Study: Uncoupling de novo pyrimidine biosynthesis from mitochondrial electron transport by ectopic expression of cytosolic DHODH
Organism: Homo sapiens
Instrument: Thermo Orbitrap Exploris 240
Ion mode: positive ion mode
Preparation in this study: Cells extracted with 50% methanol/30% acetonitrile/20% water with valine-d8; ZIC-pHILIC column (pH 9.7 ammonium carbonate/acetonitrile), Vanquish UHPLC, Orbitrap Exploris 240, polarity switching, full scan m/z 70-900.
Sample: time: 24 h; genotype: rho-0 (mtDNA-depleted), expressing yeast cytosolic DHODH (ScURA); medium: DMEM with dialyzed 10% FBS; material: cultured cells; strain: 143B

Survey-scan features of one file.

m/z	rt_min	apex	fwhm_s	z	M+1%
354.895	14.59	1.0e6	13	-	-
884.795	14.59	7.2e5	12	1	17
760.794	14.59	7.0e5	10	-	-
727.821	14.59	6.7e5	13	1	14
782.776	14.59	6.6e5	12	-	-
764.739	14.59	5.1e5	12	-	-
665.821	14.59	4.8e5	13	-	-
601.847	14.59	4.8e5	11	-	-
212.936	14.59	3.7e5	17	-	-
539.847	14.59	3.5e5	10	-	-
68.728	14.59	2.5e5	10	-	-
875.777	14.59	2.3e5	7	-	-
226.925	14.59	2.3e5	12	-	-
678.771	14.59	2.2e5	11	-	-
728.323	14.59	2.2e5	6	2	44
572.852	14.59	2.1e5	11	-	-
340.869	14.59	2.1e5	10	-	-
659.778	14.59	1.8e5	9	-	-
854.296	14.59	1.8e5	10	2	74
751.776	14.59	1.7e5	17	-	-
497.856	14.59	1.6e5	11	-	-
824.767	14.59	1.5e5	7	-	-
697.323	14.59	1.4e5	10	2	67
494.864	14.59	1.3e5	16	-	-
85.221	14.59	1.2e5	7	-	-
466.887	14.59	1.2e5	13	-	-
689.775	14.59	1.0e5	14	-	-
215.089	14.59	9.9e4	16	-	-
296.051	14.59	8.5e4	17	-	-
308.886	14.59	8.4e4	17	-	-
612.838	14.61	4.2e5	12	1	20
274.936	14.61	2.8e5	16	-	-
862.813	14.61	2.2e5	11	-	-
895.785	14.61	2.2e5	8	-	-
234.928	14.61	2.1e5	14	-	-
759.323	14.61	2.0e5	5	-	-
292.921	14.61	2.0e5	13	-	-
644.340	14.61	1.7e5	13	-	-
781.305	14.61	1.6e5	9	2	81
289.126	14.61	1.3e5	17	-	-
360.897	14.61	1.2e5	11	-	-
750.305	14.61	1.1e5	10	-	-
305.157	14.61	1.1e5	7	-	-
784.736	14.61	1.0e5	14	-	-
292.877	14.61	1.0e5	15	-	-
410.882	14.61	9.8e4	20	-	-
75.201	14.61	8.6e4	13	-	-
167.107	14.61	7.2e4	9	-	-
234.077	14.62	8.4e5	24	1	13
571.851	14.62	3.3e5	14	-	-
844.776	14.62	2.6e5	12	-	-
590.857	14.62	1.8e5	11	-	-
813.776	14.62	1.6e5	17	-	-
340.871	14.62	1.4e5	7	-	-
593.807	14.62	1.3e5	12	-	-
315.906	14.62	1.3e5	7	-	-
572.820	14.62	1.3e5	13	-	-
381.904	14.62	1.3e5	14	-	-
226.905	14.62	1.2e5	19	-	-
572.807	14.62	1.1e5	13	-	-
336.275	14.62	1.1e5	895	-	-
248.931	14.62	1.0e5	14	-	-
128.943	14.62	7.7e4	11	-	-
802.816	14.62	7.2e4	12	-	-
372.223	14.62	6.4e4	6	-	-
144.927	14.64	9.9e5	4	-	-
155.154	14.64	2.3e5	620	-	-
528.856	14.64	1.4e5	12	-	-
245.099	14.64	1.4e5	25	-	-
442.875	14.64	1.3e5	12	-	-
656.834	14.64	1.3e5	13	-	-
128.963	14.64	1.0e5	15	-	-
779.835	14.64	9.0e4	10	-	-
374.858	14.64	6.4e4	16	-	-
129.139	14.65	1.5e5	47	-	-
282.910	14.65	1.3e5	33	-	-
102.128	14.65	1.2e5	512	-	-
171.063	14.65	1.2e5	18	-	-
777.799	14.65	7.3e4	7	-	-
184.920	14.67	9.1e5	4	-	-
62.981	14.67	3.9e5	7	-	-
673.807	14.67	8.2e4	7	-	-
684.203	14.67	7.4e4	8	-	-
631.817	14.67	6.9e4	7	-	-
226.928	14.67	6.7e4	10	-	-
380.301	14.69	6.8e4	504	-	-
245.211	14.69	6.5e4	6	-	-
808.799	14.70	9.7e4	7	-	-
830.781	14.70	7.3e4	4	-	-
651.826	14.70	6.8e4	9	-	-
464.818	14.70	6.7e4	7	-	-
704.808	14.70	6.5e4	7	-	-
128.957	14.72	4.3e5	18	-	-
819.790	14.72	9.6e4	7	-	-
735.808	14.72	7.4e4	7	-	-
620.825	14.72	6.9e4	6	-	-
462.820	14.73	8.1e5	8	-	-
502.813	14.73	4.9e5	8	-	-
502.839	14.73	4.0e5	7	-	-
568.785	14.73	3.5e5	7	-	-
524.821	14.73	2.9e5	8	-	-
670.804	14.73	2.7e5	7	-	-
546.803	14.73	2.4e5	7	-	-
586.821	14.73	2.4e5	8	-	-
608.803	14.73	2.1e5	8	-	-
436.841	14.73	1.6e5	7	-	-
608.778	14.73	1.4e5	7	-	-
652.767	14.73	1.2e5	10	-	-
816.786	14.73	1.0e5	7	-	-
228.007	14.73	9.4e4	6	-	-
710.822	14.73	7.7e4	7	-	-
838.768	14.73	6.7e4	5	-	-
794.805	14.73	6.2e4	5	-	-
334.874	14.75	1.1e6	8	-	-
171.113	14.75	9.7e5	25	-	-
418.856	14.75	6.3e5	8	-	-
224.912	14.75	5.7e5	8	-	-
440.838	14.75	5.2e5	8	1	9
542.857	14.75	3.1e5	8	-	-
480.857	14.75	3.0e5	8	-	-
564.839	14.75	2.5e5	8	-	-
648.822	14.75	2.2e5	7	-	-
630.785	14.75	1.9e5	6	-	-
330.877	14.75	1.8e5	8	-	-
692.786	14.75	1.8e5	7	-	-
732.804	14.75	1.6e5	7	-	-
674.749	14.75	1.4e5	6	-	-
374.867	14.75	1.2e5	8	-	-
714.767	14.75	1.2e5	7	-	-
754.786	14.75	1.1e5	9	-	-
736.749	14.75	7.7e4	7	-	-
626.840	14.75	6.5e4	10	-	-
312.892	14.76	2.5e5	8	-	-
396.874	14.76	2.1e5	8	-	-
708.759	14.76	7.6e4	6	-	-
94.930	14.78	7.7e5	4	-	-
268.902	14.78	5.0e5	9	-	-
584.759	14.78	1.7e5	6	-	-
302.855	14.78	1.6e5	9	-	-
518.787	14.78	1.5e5	7	-	-
540.795	14.78	1.4e5	6	-	-
602.795	14.78	1.2e5	6	-	-
342.847	14.78	1.2e5	7	-	-
562.777	14.78	1.2e5	6	-	-
686.778	14.78	1.2e5	7	-	-
145.931	14.78	1.1e5	11	-	-
646.759	14.78	1.1e5	6	-	-
664.796	14.78	1.0e5	8	-	-
624.777	14.78	9.2e4	7	-	-
336.872	14.78	8.7e4	9	-	-
748.778	14.78	8.1e4	7	-	-
690.723	14.78	7.1e4	4	-	-
624.752	14.78	6.5e4	7	-	-
408.819	14.78	6.1e4	7	-	-
146.926	14.79	8.3e5	10	-	-
412.823	14.79	5.8e5	7	-	-
478.794	14.79	3.8e5	7	-	-
456.812	14.79	2.3e5	7	-	-
558.831	14.79	1.7e5	8	-	-
518.813	14.79	1.7e5	7	-	-
580.813	14.79	1.3e5	7	-	-
600.733	14.79	1.1e5	6	-	-
414.820	14.79	8.2e4	6	-	-
122.946	14.79	6.5e4	15	-	-
372.830	14.81	8.6e5	8	1	5
350.848	14.81	5.4e5	8	-	-
280.873	14.81	3.9e5	9	-	-
494.768	14.81	2.5e5	7	-	-
434.830	14.81	2.3e5	7	-	-
496.831	14.81	1.4e5	7	-	-
534.761	14.81	1.1e5	6	-	-
680.770	14.81	8.6e4	6	-	-
618.769	14.81	8.3e4	6	-	-
640.751	14.81	8.0e4	6	-	-
352.846	14.81	7.8e4	7	-	-
358.821	14.81	7.5e4	8	-	-
428.796	14.82	3.7e5	7	-	-
80.954	14.82	3.5e5	14	-	-
328.866	14.82	1.7e5	9	-	-
472.786	14.82	1.5e5	6	-	-
512.805	14.82	1.3e5	8	-	-
596.787	14.82	1.1e5	7	-	-
702.752	14.82	1.1e5	6	-	-
556.769	14.82	9.8e4	6	-	-
578.751	14.82	8.5e4	6	-	-
616.707	14.82	7.5e4	6	-	-
430.794	14.82	6.5e4	8	-	-
662.733	14.82	6.1e4	5	-	-
388.804	14.84	5.0e5	9	-	-
202.892	14.84	3.2e5	10	-	-
450.804	14.84	2.2e5	9	-	-
284.876	14.84	1.6e5	9	-	-
574.805	14.84	1.4e5	9	-	-
412.848	14.84	1.2e5	8	-	-
612.761	14.84	1.2e5	17	-	-
390.802	14.84	1.2e5	8	-	-
534.787	14.84	1.1e5	7	-	-
240.886	14.84	1.0e5	10	-	-
696.743	14.84	1.0e5	8	-	-
718.725	14.84	8.3e4	6	-	-
634.743	14.84	7.0e4	9	-	-
550.735	14.84	6.6e4	7	-	-
322.832	14.86	1.1e6	10	-	-
171.113	14.86	1.1e6	4	-	-
366.822	14.86	3.7e5	10	-	-
510.742	14.86	1.6e5	9	-	-
428.822	14.86	1.2e5	9	-	-
488.760	14.86	1.2e5	18	-	-
528.779	14.86	1.0e5	17	-	-
368.820	14.86	8.0e4	9	-	-
572.743	14.86	7.2e4	9	-	-
274.865	14.87	3.9e5	21	-	-
444.770	14.87	2.2e5	12	-	-
324.830	14.87	2.0e5	13	-	-
340.804	14.87	1.7e5	14	-	-
590.779	14.87	1.2e5	17	-	-
526.716	14.87	1.2e5	16	-	-
406.776	14.87	9.5e4	15	-	-
712.717	14.87	8.9e4	15	-	-
550.761	14.87	8.8e4	13	-	-
164.898	14.87	7.1e4	11	-	-
446.768	14.87	6.4e4	12	-	-
338.806	14.89	5.7e5	13	-	-
382.796	14.89	3.1e5	15	-	-
404.778	14.89	3.1e5	16	-	-
300.812	14.89	3.0e5	12	-	-
466.778	14.89	1.7e5	16	-	-
344.840	14.89	1.3e5	10	-	-
203.223	14.89	1.3e5	87	-	-
628.735	14.89	1.2e5	14	-	-
384.794	14.89	1.0e5	14	-	-
260.858	14.89	7.7e4	10	-	-
734.699	14.89	7.3e4	10	-	-
160.181	14.89	6.9e4	67	-	-
233.079	14.89	6.1e4	15	-	-
216.868	14.90	1.2e6	11	-	-
250.051	14.90	8.6e5	22	-	-
96.928	14.90	7.7e5	12	-	-
218.866	14.90	2.5e5	13	-	-
398.770	14.90	2.0e5	11	-	-
277.095	14.90	1.7e5	23	-	-
444.796	14.90	1.3e5	15	-	-
460.744	14.90	1.3e5	15	-	-
544.753	14.90	9.4e4	14	-	-
160.905	14.90	8.6e4	10	-	-
650.717	14.90	7.7e4	14	-	-
520.708	14.90	6.5e4	13	-	-
298.814	14.92	1.2e6	11	-	-
171.113	14.92	1.1e6	4	-	-
360.814	14.92	1.0e5	10	-	-
356.778	14.92	1.0e5	11	-	-
542.690	14.92	8.5e4	12	-	-
234.840	14.92	8.1e4	10	-	-
276.832	14.92	7.6e4	9	-	-
422.750	14.92	6.6e4	11	-	-
750.673	14.92	6.5e4	15	1	47
354.780	14.93	2.3e5	12	-	-
290.839	14.93	2.0e5	12	-	-
482.752	14.93	1.1e5	13	-	-
504.734	14.93	1.0e5	14	-	-
460.770	14.93	1.0e5	12	-	-
606.753	14.93	9.9e4	13	-	-
316.786	14.93	9.2e4	10	-	-
180.871	14.93	8.8e4	11	-	-
566.735	14.93	8.2e4	14	-	-
177.879	14.93	7.2e4	10	-	-
138.919	14.93	6.5e4	15	-	-
766.647	14.93	6.1e4	8	-	-
252.883	14.95	4.7e5	14	-	-
332.162	14.95	3.0e5	25	1	22
214.927	14.95	2.9e5	18	-	-
232.842	14.95	2.8e5	10	-	-
314.788	14.95	2.7e5	10	-	-
312.821	14.95	1.9e5	17	-	-
243.981	14.95	1.7e5	19	-	-
420.752	14.95	1.6e5	12	-	-
644.709	14.95	8.5e4	12	-	-
251.054	14.95	8.1e4	17	-	-
436.726	14.95	6.9e4	9	-	-
666.691	14.95	6.7e4	12	-	-
198.923	14.95	6.7e4	20	-	-
350.777	14.95	6.4e4	13	-	-
728.692	14.96	7.3e4	13	-	-
622.727	14.96	6.5e4	10	-	-
254.881	14.98	7.8e4	14	-	-
232.040	15.01	1.2e5	24	-	-
334.803	15.01	1.1e5	22	-	-
296.847	15.09	3.2e5	25	-	-
374.795	15.09	7.8e4	21	-	-
217.107	15.11	6.6e4	29	-	-
318.829	15.12	1.9e5	14	-	-
372.830	15.15	2.6e5	15	-	-
412.823	15.15	1.8e5	15	-	-
358.822	15.15	1.2e5	15	-	-
402.811	15.15	6.2e4	20	-	-
464.786	15.15	6.0e4	20	-	-
478.795	15.17	1.1e5	14	-	-
424.793	15.17	8.3e4	16	-	-
434.831	15.17	7.7e4	12	-	-
456.813	15.17	6.7e4	15	-	-
252.890	15.17	6.6e4	22	-	-
250.892	15.19	8.4e5	27	-	-
224.912	15.19	8.7e4	24	-	-
290.884	15.22	6.7e5	24	-	-
356.856	15.22	3.3e5	21	-	-
334.874	15.22	1.6e5	22	-	-
396.849	15.23	2.2e5	18	-	-
462.821	15.23	1.5e5	16	-	-
418.857	15.23	9.0e4	22	-	-
440.838	15.23	8.5e4	19	-	-
524.820	15.25	6.2e4	23	-	-
220.935	15.26	1.1e6	10	-	-
342.848	15.26	2.3e5	31	-	-
402.883	15.26	9.7e4	17	-	-
554.802	15.26	8.0e4	25	-	-
424.865	15.28	8.8e4	16	-	-
168.946	15.30	4.7e5	24	-	-
340.882	15.30	3.2e5	18	-	-
318.900	15.30	1.3e5	21	-	-
208.939	15.30	6.7e4	23	-	-
684.811	15.30	6.2e4	15	-	-
234.918	15.31	9.2e5	21	-	-
274.910	15.31	7.0e5	19	-	-
380.875	15.31	1.7e5	17	-	-
454.846	15.31	9.9e4	19	-	-
446.847	15.31	9.7e4	17	-	-
492.802	15.31	6.4e4	26	-	-
326.874	15.33	3.1e5	22	-	-
370.863	15.33	1.6e5	22	-	-
538.828	15.33	8.8e4	19	-	-
568.809	15.33	7.3e4	25	-	-
392.845	15.34	1.4e5	20	-	-
448.812	15.34	8.6e4	25	-	-
590.792	15.34	7.1e4	19	-	-
532.820	15.34	6.9e4	29	-	-
494.864	15.34	6.5e4	21	-	-
286.881	15.36	5.4e5	25	-	-
386.837	15.36	1.2e5	31	-	-
516.846	15.36	9.8e4	19	-	-
606.766	15.36	6.8e4	26	-	-
348.881	15.37	1.6e5	25	-	-
302.855	15.39	3.4e5	40	-	-
74.097	15.39	1.2e5	4	-	-
408.819	15.39	1.2e5	26	-	-
470.820	15.39	9.6e4	28	-	-
264.899	15.41	9.1e5	32	-	-
484.827	15.41	1.6e5	26	-	-
364.855	15.41	1.0e5	38	-	-
282.910	15.41	7.0e4	28	-	-
578.847	15.41	6.3e4	23	-	-
630.810	15.41	6.0e4	25	-	-
432.864	15.42	8.9e4	22	-	-
304.892	15.42	8.0e4	23	-	-
448.838	15.42	7.4e4	33	-	-
242.917	15.44	1.2e6	23	-	-
343.145	15.45	1.1e5	37	2	36
462.845	15.47	3.6e5	32	-	-
546.828	15.47	1.3e5	27	-	-
320.866	15.47	6.2e4	36	-	-
584.784	15.48	8.6e4	30	-	-
426.856	15.50	6.4e4	37	-	-
280.873	15.52	6.0e5	47	-	-
660.792	15.53	1.0e5	31	-	-
682.774	15.53	8.0e4	27	-	-
500.801	15.55	1.4e5	34	-	-
440.863	15.56	4.1e5	44	-	-
478.819	15.59	2.9e5	33	-	-
562.801	15.61	9.7e4	34	-	-
698.748	15.61	7.4e4	28	-	-
258.891	15.63	6.8e5	53	-	-
638.810	15.64	1.4e5	40	-	-
714.723	15.64	6.1e4	13	-	-
494.793	15.72	1.3e5	26	-	-
676.766	15.72	9.1e4	30	-	-
434.855	15.73	4.2e5	37	-	-
456.837	15.73	3.6e5	34	-	-
616.827	15.73	1.9e5	44	-	-
274.865	15.73	1.8e5	31	-	-
472.811	15.73	1.2e5	29	-	-
252.883	15.73	1.1e5	26	3	55
236.909	15.75	7.0e5	42	-	-
648.776	15.75	6.4e4	18	-	-
654.784	15.78	1.4e5	28	-	-
450.829	15.80	1.1e5	27	-	-
632.802	15.81	1.4e5	32	-	-
418.881	15.83	6.0e5	65	-	-
428.847	15.83	7.3e4	28	-	-
610.820	15.89	1.9e5	32	-	-
277.095	15.89	1.1e5	20	-	-
588.838	15.92	2.1e5	33	-	-
786.784	15.92	6.6e4	32	-	-
594.845	15.94	2.9e5	115	-	-
412.873	15.95	4.5e5	43	-	-
214.927	15.97	3.3e5	43	-	-
770.811	15.97	1.2e5	78	-	-
792.793	15.97	7.2e4	48	-	-
146.165	16.02	9.5e5	4	-	-
212.089	16.02	8.1e4	26	-	-
566.856	16.02	7.1e4	33	-	-
390.891	16.05	2.2e5	46	-	-
